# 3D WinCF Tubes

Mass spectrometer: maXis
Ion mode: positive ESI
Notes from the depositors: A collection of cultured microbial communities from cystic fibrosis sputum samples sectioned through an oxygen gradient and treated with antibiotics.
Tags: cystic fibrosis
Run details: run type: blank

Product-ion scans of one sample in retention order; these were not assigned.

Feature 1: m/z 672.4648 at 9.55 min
below 20%: 354.162
above 20% of base peak: 279.085	670.431	353.163	235.095	280.089	251.087	318.127	265.142	297.100	207.102	559.346	670.622	346.174

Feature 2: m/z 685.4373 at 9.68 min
below 20%: 478.327	323.127	609.393	254.144	552.335	138.108	577.290	85.037	280.177	145.080	351.116	553.337	200.120
above 20% of base peak: 685.433

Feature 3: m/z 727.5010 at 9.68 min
above 20% of base peak: 685.436	101.069	366.191	686.435	324.180	288.155	184.071	361.207	306.174	388.243	325.184	589.557	337.269	339.290

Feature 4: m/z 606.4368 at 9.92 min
above 20% of base peak: 276.161	217.121	606.441	336.179	258.146	322.166	434.288	235.133	364.175	435.290	190.125	494.309	149.093	486.366

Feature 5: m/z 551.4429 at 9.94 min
above 20% of base peak: 225.123	337.253	551.443	355.260	202.123	151.123	248.125	309.255	249.137	278.139	243.135	467.386	230.115	179.115

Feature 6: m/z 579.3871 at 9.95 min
below 20%: 467.259	179.073	521.305	242.285	535.317	466.247	576.828	381.285	392.163	181.046	239.127
above 20% of base peak: 579.388	577.375	465.248

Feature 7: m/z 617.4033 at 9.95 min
below 20%: 506.281	249.155	615.571	177.111	615.484	393.165	561.379	615.422	225.070	375.227	411.306	319.080
above 20% of base peak: 617.405	505.278

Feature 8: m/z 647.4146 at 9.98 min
below 20%: 645.459	265.268	252.265	645.491	217.117	214.151	282.141
above 20% of base peak: 647.415	264.271	281.138	235.136	535.285	263.130	588.381

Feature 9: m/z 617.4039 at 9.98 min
below 20%: 505.279	615.577	99.048	393.152	615.432	237.111	504.305	177.084	211.097	430.814	195.074	185.118
above 20% of base peak: 617.402	615.486

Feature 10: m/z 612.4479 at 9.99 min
below 20%: 220.109	298.105	207.101	297.095	228.910	266.095	205.083	188.081	353.245	523.500
above 20% of base peak: 279.084	235.096	233.081	261.077

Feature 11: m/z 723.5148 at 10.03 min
below 20%: 551.374	663.492	98.983	87.039	379.226	721.482	685.431	491.344	627.518	203.128	155.011
above 20% of base peak: 184.072	605.551	185.074

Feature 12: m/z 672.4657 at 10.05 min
above 20% of base peak: 239.091	279.088	297.097	289.142	353.157	233.080	237.076	669.498	255.087	351.190	263.120	193.081	307.151	261.071

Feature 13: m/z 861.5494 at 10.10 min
below 20%: 731.416	675.352	619.286	416.179	638.305	582.242
above 20% of base peak: 527.300	415.175	471.238	581.236	528.303	563.229	472.240	637.297

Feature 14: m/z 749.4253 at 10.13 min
below 20%: 605.545	163.107	606.568	334.165	185.071	745.508	473.254	607.562	675.349	675.494
above 20% of base peak: 184.072	415.173	527.303	471.233

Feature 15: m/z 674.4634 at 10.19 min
below 20%: 335.221	248.134	672.456	276.125	421.259	250.142	503.313	101.069	478.316	239.094	459.315
above 20% of base peak: 674.462	294.136	293.170

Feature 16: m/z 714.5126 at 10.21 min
below 20%: 283.160	217.085	325.164
above 20% of base peak: 307.082	263.095	456.291	289.073	235.099	279.087	577.520	308.086	325.092	712.477	251.090

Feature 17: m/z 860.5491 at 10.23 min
below 20%: 856.569	577.530	321.136	857.570	295.029	379.208	184.072	527.300	284.001	209.994
above 20% of base peak: 860.552	691.438	858.536	415.169

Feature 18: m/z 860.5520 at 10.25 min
below 20%: 675.616	691.439	436.191	421.253	439.235	527.304	104.105
above 20% of base peak: 860.549	858.539	303.120	184.072	857.601	856.583	321.134

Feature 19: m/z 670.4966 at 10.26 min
below 20%: 325.166	210.075	233.081	383.227	611.475	311.106	610.466
above 20% of base peak: 250.144	294.135	251.092	269.105	306.205	421.259	382.222

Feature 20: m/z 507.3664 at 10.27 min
below 20%: 396.250	143.055	339.179	297.839	394.231	505.351	439.047	319.272	240.268	114.064	211.053
above 20% of base peak: 507.366	395.242	393.221

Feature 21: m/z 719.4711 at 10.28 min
below 20%: 267.092	717.550	235.099	645.412	608.347	225.071	185.076	136.083	606.328	262.083	549.334
above 20% of base peak: 719.475	184.073	577.519

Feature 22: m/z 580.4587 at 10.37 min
below 20%: 539.324	179.071	498.283	263.105	191.106	236.128	133.061	171.144	311.222
above 20% of base peak: 225.075	264.124	207.063	497.276	161.058

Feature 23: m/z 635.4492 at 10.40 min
below 20%: 521.313	523.322	505.313	522.317	419.225	363.179	97.097	495.340	523.272	133.085	393.200	123.091
above 20% of base peak: 635.453	633.437

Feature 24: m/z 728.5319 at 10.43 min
below 20%: 280.091	339.287	144.072	261.077	298.099	207.100	184.074	217.085	233.080	392.295	337.271	633.406
above 20% of base peak: 279.086	297.096

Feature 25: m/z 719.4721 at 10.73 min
below 20%: 324.186	175.076	339.145	660.459	661.457	562.443	605.550	268.089
above 20% of base peak: 719.472	267.087	285.096	184.074	221.082	607.341

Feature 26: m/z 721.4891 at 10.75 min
below 20%: 549.336	396.241	341.155	606.548	562.442	306.130
above 20% of base peak: 721.486	719.474	184.071	221.080	661.463	285.099	605.550	267.088

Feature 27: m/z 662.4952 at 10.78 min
below 20%: 660.646	660.482	371.248	659.633	493.326	659.503	225.085	446.325	660.535	377.259	474.333
above 20% of base peak: 662.498	552.349	550.373

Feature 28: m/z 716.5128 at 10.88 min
below 20%: 354.199	617.617
above 20% of base peak: 716.510	335.221	184.070	166.095	279.156	391.284	101.069	578.516	424.270	211.091	205.142	249.161

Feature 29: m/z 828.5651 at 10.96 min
below 20%: 825.584	425.248	353.188	297.092	99.090	384.236	666.519	353.159
above 20% of base peak: 828.558	184.071	477.314	826.590	375.166	124.082

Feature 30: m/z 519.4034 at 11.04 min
below 20%: 253.037	268.305	270.178	517.447	238.157	355.292	179.101	162.047	185.893	317.216	199.110
above 20% of base peak: 519.404	237.155	517.382

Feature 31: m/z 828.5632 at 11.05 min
below 20%: 335.166	184.074	352.177	374.161	477.320	355.138	464.299	353.180	393.183	304.161	770.547
above 20% of base peak: 828.560	334.168	295.120

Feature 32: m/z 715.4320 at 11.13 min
below 20%: 575.501	210.051	712.560	159.086
above 20% of base peak: 647.447	648.445	253.063	649.451	213.082	712.590	650.474	713.569	181.058	242.293

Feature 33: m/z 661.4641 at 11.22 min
below 20%: 658.493	279.209	477.315	550.342	601.460	190.017	551.343	619.461	251.107	109.095	175.129	179.100
above 20% of base peak: 661.463	549.334

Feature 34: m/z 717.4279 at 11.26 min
below 20%: 717.431	605.562	441.219	184.076	648.456	420.241	151.078	364.175	107.044	306.124	714.516	137.092
above 20% of base peak: 497.282	498.283

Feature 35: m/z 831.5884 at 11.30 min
below 20%: 184.074	338.132	278.110	346.158	719.471	770.558	467.266	580.429	314.142
above 20% of base peak: 831.592	828.568	295.118	337.127	829.583

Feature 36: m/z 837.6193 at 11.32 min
below 20%: 347.166	477.303	366.181	85.064
above 20% of base peak: 346.165	364.175	834.553	833.530	365.178	833.597	835.545	203.112	318.174	476.301

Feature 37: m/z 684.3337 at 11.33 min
below 20%: 149.071	357.134	342.085
above 20% of base peak: 359.099	429.171	355.139	221.127	239.140	299.119	356.139	341.085	430.172	225.084	360.096

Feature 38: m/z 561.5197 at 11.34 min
below 20%: 559.502	282.328	163.028	187.095	252.196	377.333	184.936	515.411	229.188	531.191
above 20% of base peak: 559.622	561.522	450.378	449.377

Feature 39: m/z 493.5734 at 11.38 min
below 20%: 382.411	270.240	216.209	381.789	251.064	307.339	177.078	310.266	385.876	223.213	162.110
above 20% of base peak: 381.405	493.572	269.237

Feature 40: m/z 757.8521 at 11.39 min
below 20%: 755.960	253.164	712.659	118.128	124.134	243.177	181.115	233.176	383.351	355.344
above 20% of base peak: 184.142	225.160	757.851	147.035

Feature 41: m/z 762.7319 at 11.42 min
below 20%: 760.724	185.110	759.721	758.707	290.233	449.329	643.323	418.337	754.600	132.014	346.237
above 20% of base peak: 184.108	762.732	124.109

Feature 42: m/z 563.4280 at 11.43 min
below 20%: 311.312	560.519	452.305	176.065	282.324	324.092	381.245	135.013	262.089	561.337
above 20% of base peak: 563.427	451.304	310.308	282.277

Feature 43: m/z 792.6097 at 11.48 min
below 20%: 658.505	605.547	607.564	271.259	587.560	308.233	661.179	152.093	120.963	153.076	157.119	158.130
above 20% of base peak: 184.073	790.539

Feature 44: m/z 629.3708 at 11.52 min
below 20%: 380.243	553.326	497.274	239.086	343.250	246.953	318.912	573.398	262.104	571.521
above 20% of base peak: 629.370	627.448	233.026	552.333

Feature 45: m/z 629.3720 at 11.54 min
below 20%: 553.332	496.260	91.059	151.854	627.665	282.283	362.043	144.994	155.963	323.158	587.203	239.236	311.126
above 20% of base peak: 629.372

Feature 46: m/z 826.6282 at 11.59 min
below 20%: 326.095	758.542
above 20% of base peak: 307.081	381.152	325.091	263.090	277.113	478.315	345.214	308.079	756.537	397.220	101.069	267.074

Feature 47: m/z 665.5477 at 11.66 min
below 20%: 662.466	277.127	295.140	174.127	663.466	250.139	202.150	266.141	220.127	190.904	135.082
above 20% of base peak: 276.125	204.137	294.133

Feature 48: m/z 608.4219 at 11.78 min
below 20%: 526.617	324.282	345.321	485.455	529.398	546.414	117.086	275.180	310.312	601.385	484.470	606.575	586.460
above 20% of base peak: 608.424

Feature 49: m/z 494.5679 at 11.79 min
below 20%: 265.195	448.158	273.797	307.195	385.298	381.320	444.723	270.871	348.160	298.348	490.998
above 20% of base peak: 494.570	309.100	162.049

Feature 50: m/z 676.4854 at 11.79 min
above 20% of base peak: 676.486	674.665	239.086	337.235	586.460	615.477	171.134	350.237	674.511	205.135	124.081	319.095	586.427	248.240

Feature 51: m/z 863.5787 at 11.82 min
below 20%: 309.095	308.121	337.174	261.108	801.539	249.082	747.572	305.148	323.102	347.083
above 20% of base peak: 863.582	861.564	311.109	351.109

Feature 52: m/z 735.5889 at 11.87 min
below 20%: 735.595	651.529	522.405	395.212	575.430	493.339	317.184	539.408	279.140
above 20% of base peak: 391.259	521.398	184.073	409.267	392.261

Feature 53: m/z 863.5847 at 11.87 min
below 20%: 859.640	801.547	312.118	860.573	802.553	316.158	690.929	473.282	337.925	761.613
above 20% of base peak: 861.572	863.586	333.097	311.111

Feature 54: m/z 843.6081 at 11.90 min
below 20%: 761.617	762.626	208.003	106.964	87.039	109.075	505.323	775.523	731.476	146.983	774.539	216.927	223.095
above 20% of base peak: 843.605

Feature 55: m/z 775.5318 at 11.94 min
below 20%: 184.071	663.405	267.085	285.099	665.421	715.500	308.083	772.582	335.224	280.090	381.159	203.191	220.081
above 20% of base peak: 775.531

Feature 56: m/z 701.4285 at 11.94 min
below 20%: 647.378	184.069	439.207	89.055	228.152	699.616	155.007	429.091	646.450	457.196	530.373	119.042
above 20% of base peak: 645.365	646.371

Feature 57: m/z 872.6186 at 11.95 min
below 20%: 379.175	362.176	749.513	808.582	812.608	430.936	422.175	846.693	363.175	511.039	118.094
above 20% of base peak: 872.623	870.603	323.112

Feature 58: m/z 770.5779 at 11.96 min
above 20% of base peak: 307.079	267.085	263.089	381.152	325.090	437.218	438.221	341.165	285.092	265.070	184.070	382.160	261.072	283.083

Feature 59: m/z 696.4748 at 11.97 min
below 20%: 209.090	349.120	512.265	379.012
above 20% of base peak: 623.385	511.259	567.322	645.366	624.389	568.322	693.523	455.197	694.619	569.323

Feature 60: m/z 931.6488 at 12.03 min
below 20%: 928.691	324.116	453.245	323.115	343.146	928.629	372.177	321.134	218.923	591.367	287.176	206.124
above 20% of base peak: 931.652	929.681
